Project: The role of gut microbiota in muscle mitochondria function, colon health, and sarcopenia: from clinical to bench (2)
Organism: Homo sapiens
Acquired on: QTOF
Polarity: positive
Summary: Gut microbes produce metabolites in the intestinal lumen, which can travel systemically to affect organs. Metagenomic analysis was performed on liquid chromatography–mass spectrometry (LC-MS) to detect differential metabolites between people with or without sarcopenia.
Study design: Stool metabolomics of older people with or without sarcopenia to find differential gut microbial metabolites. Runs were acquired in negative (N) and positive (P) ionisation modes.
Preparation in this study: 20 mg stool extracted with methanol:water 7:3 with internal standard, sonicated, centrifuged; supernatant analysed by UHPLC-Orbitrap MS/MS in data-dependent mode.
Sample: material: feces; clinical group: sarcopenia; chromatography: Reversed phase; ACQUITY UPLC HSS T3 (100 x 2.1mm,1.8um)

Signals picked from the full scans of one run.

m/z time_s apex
324.1 147 3.5e2
339.0 147 9.4e2
268.2 147 7.9e2
71.0 147 6.4e2
213.1 147 4.7e2
139.1 147 4.0e2
356.1 148 8.8e2
261.1 148 5.7e2
126.1 148 4.3e2
182.1 148 3.3e2
57.0 148 3.1e2
384.1 148 1.5e3
249.1 148 1.5e3
290.1 148 8.3e2
254.2 148 7.2e2
232.1 148 5.2e2
177.9 148 4.6e2
316.2 148 4.5e2
199.1 148 4.4e2
406.0 148 4.2e2
352.1 148 3.4e2
251.1 148 3.3e2
268.2 149 2.2e3
144.0 149 2.2e3
141.0 149 5.9e2
316.2 149 5.1e2
90.1 149 4.4e2
200.1 149 3.8e2
378.2 149 3.4e2
228.1 149 3.4e2
295.2 150 1.5e3
350.2 150 5.5e2
192.1 150 5.3e2
116.1 150 5.3e2
170.2 150 5.2e2
309.2 150 4.8e2
185.1 150 4.0e2
255.1 150 3.7e2
407.2 150 1.0e3
402.2 150 7.4e2
